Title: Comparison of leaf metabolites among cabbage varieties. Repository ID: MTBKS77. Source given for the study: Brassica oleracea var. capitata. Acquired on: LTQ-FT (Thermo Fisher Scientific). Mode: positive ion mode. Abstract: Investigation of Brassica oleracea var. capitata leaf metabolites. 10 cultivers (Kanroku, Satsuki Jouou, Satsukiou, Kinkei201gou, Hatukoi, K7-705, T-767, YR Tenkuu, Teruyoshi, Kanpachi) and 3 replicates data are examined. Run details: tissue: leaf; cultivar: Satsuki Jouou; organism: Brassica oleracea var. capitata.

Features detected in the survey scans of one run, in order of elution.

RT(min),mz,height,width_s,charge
0.14,818.397,1.2e4,12,-
0.14,834.393,7.2e3,36,-
0.16,811.401,4.6e4,24,-
0.16,609.229,1.0e4,9,-
0.16,223.584,7.8e3,19,-
0.19,818.369,1.0e4,19,-
0.29,311.991,4.0e4,8,-
0.29,1116.059,1.2e4,22,-
0.29,625.254,5.9e3,27,-
0.32,834.410,4.1e4,10,2
0.32,811.442,3.6e4,10,-
0.32,570.327,2.8e4,7,-
0.32,1123.720,2.1e4,102,1
0.32,309.986,1.8e4,9,-
0.32,609.314,1.8e4,19,-
0.32,609.220,1.6e4,11,-
0.32,819.919,1.5e4,8,-
0.32,535.272,1.2e4,13,-
0.32,626.346,1.1e4,13,-
0.32,1361.218,1.1e4,13,-
0.32,1125.657,1.1e4,11,-
0.32,1116.561,8.1e3,13,-
0.32,611.301,7.7e3,10,-
0.32,580.274,7.3e3,16,-
0.32,1114.984,7.3e3,15,-
0.32,1361.714,6.8e3,17,-
0.32,609.209,6.5e3,15,-
0.32,1280.564,5.5e3,26,-
0.34,235.183,2.5e4,13,-
0.34,1217.520,1.2e4,14,-
0.37,810.957,3.9e4,10,1
0.37,1080.558,2.5e4,13,-
0.37,818.398,1.8e4,21,-
0.37,810.827,1.5e4,18,-
0.37,308.978,1.4e4,10,-
0.37,818.376,1.3e4,26,-
0.37,359.743,1.3e4,13,-
0.37,540.596,1.1e4,16,-
0.37,215.848,9.6e3,18,-
0.37,812.921,9.1e3,39,-
